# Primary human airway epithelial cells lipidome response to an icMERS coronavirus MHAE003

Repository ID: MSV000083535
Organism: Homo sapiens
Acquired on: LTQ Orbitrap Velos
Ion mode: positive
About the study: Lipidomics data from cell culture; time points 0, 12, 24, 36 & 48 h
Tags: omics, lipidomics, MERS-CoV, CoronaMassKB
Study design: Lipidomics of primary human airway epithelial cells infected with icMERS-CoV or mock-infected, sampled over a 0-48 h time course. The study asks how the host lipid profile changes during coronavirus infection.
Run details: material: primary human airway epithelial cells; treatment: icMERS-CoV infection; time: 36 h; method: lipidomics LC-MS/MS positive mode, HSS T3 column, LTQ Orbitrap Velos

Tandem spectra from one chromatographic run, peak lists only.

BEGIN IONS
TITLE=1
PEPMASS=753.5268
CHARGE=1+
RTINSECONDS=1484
735.743 100
450.472 95
551.559 47
652.667 47
651.717 28
467.487 17
277.333 15
568.598 14
366.389 11
376.407 10
550.603 7
736.465 5
533.613 4
348.332 3
END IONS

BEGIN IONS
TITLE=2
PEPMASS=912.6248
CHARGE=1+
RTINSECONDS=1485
227.233 100
895.739 73
309.329 17
531.501 5
431.484 4
487.581 4
359.404 4
800.894 4
310.351 3
475.357 3
303.222 2
215.251 2
575.572 2
538.300 2
END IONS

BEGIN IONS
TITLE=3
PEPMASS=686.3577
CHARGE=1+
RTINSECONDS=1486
669.624 100
678.111 37
431.236 31
668.940 27
546.553 20
429.373 18
430.356 12
646.801 11
574.633 8
667.817 7
357.260 6
573.619 6
355.266 6
641.670 6
END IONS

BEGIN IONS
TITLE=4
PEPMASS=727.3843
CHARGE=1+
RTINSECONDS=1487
669.564 100
670.547 69
546.480 15
652.496 12
710.824 11
616.674 11
668.837 9
709.727 6
615.764 4
653.774 4
671.551 3
692.834 3
667.647 3
693.676 2
END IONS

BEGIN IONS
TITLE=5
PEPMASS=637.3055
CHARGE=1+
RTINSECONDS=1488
581.242 100
525.180 37
637.303 19
393.086 17
337.023 6
469.117 5
184.073 2
END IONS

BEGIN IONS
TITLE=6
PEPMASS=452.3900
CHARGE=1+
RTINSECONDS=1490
435.503 100
436.314 2
437.447 2
END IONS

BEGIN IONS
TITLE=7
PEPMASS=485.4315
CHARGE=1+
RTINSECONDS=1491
467.551 100
429.440 40
422.495 23
427.478 21
363.381 19
440.668 17
439.517 13
443.408 13
457.706 8
453.533 8
341.384 7
359.416 6
421.651 5
438.702 5
END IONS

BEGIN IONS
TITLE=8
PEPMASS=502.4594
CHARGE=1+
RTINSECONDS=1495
484.584 100
391.377 41
457.560 35
140.168 33
251.308 23
446.504 17
429.464 12
456.709 11
439.483 11
444.729 11
467.664 9
445.535 9
443.492 9
421.659 9
END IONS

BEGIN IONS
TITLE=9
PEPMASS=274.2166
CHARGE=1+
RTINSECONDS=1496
257.258 100
256.256 56
161.919 25
218.206 20
255.292 11
239.276 10
200.201 10
204.262 8
235.800 6
189.232 6
238.302 6
144.171 4
212.261 4
160.144 4
END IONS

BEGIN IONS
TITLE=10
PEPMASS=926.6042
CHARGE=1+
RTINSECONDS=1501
309.339 100
909.826 22
814.860 19
813.861 10
569.536 5
613.475 4
908.783 4
353.427 3
END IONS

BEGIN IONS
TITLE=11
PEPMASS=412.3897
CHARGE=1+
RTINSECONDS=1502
395.438 100
357.338 55
367.330 45
396.447 20
353.351 15
269.266 10
368.455 9
377.408 9
339.379 6
354.419 6
255.293 6
273.289 5
329.392 5
287.358 5
END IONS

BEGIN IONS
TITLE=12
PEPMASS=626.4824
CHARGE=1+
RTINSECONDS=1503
609.611 100
283.339 27
514.506 12
608.709 8
610.345 3
415.469 2
END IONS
